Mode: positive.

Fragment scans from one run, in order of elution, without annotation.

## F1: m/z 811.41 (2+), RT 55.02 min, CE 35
666.06   12; 680.06   43
680.96   11; 722.68   13
723.56   4; 736.66   100
737.49   16; 788.21   17
788.95   5; 793.30   7
793.92   4; 802.14   4
1065.56   8; 1066.47   4
1164.49   16; 1165.53   11
1221.59   6; 1222.57   5

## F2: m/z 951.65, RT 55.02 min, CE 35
389.39   18; 487.47   51
500.22   58; 502.49   21
593.64   100; 615.38   19
722.46   53; 741.06   21
742.44   41; 789.39   18
862.56   15; 868.51   30
906.60   11; 916.48   28
923.37   25; 933.42   44
935.62   7

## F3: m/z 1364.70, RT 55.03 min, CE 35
889.43   100; 909.57   40
1095.75   27

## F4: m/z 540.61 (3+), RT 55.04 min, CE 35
397.05   6; 491.51   8
510.06   10; 528.95   11
680.58   11; 736.70   100
784.41   4; 872.66   4
1165.56   6

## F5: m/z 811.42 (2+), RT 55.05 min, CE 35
665.77   6; 666.53   12
680.16   49; 681.01   11
722.71   12; 736.67   100
737.44   24; 788.11   17
788.92   6; 793.76   10
801.78   4; 1065.48   6
1066.46   4; 1164.50   14
1165.58   13; 1166.69   4
1221.55   5; 1222.54   5

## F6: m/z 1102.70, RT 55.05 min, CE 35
339.22   9; 485.29   23
486.26   20; 487.37   5
607.33   9; 608.36   7
647.32   32; 648.35   18
665.29   100; 666.26   71
892.37   15; 893.44   8
970.59   5; 971.46   6
1043.58   10; 1044.56   21
1083.62   19; 1084.58   32

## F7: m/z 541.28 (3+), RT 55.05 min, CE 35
491.42   15; 498.03   4
509.95   11; 525.81   5
680.19   4; 736.80   100

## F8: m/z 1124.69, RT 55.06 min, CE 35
994.58   8; 995.64   6
1037.68   4; 1065.65   100
1066.66   82; 1095.59   3
1105.67   22; 1106.63   21

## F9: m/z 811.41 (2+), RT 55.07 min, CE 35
666.13   19; 679.84   39
680.47   48; 722.74   15
728.02   6; 736.28   72
737.00   100; 788.17   23
789.01   5; 793.03   6
793.68   11; 802.10   5
1065.48   9; 1066.54   8
1164.59   21; 1165.57   15
1221.63   7; 1222.60   7

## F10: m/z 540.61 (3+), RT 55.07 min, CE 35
404.91   8; 482.36   7
509.79   8; 520.22   17
523.56   3; 524.36   21
680.11   6; 719.44   3
736.86   100; 994.41   5

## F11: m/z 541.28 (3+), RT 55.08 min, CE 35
491.43   13; 509.85   7
525.75   5; 680.33   6
736.75   100; 737.45   6

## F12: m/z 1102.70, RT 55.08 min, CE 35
339.21   6; 485.32   23
486.34   20; 504.28   5
607.33   11; 647.34   25
648.39   20; 665.29   100
666.32   52; 891.41   4
892.50   11; 970.62   5
971.53   4; 989.65   4
1043.33   7; 1044.50   15
1083.63   25; 1084.57   32
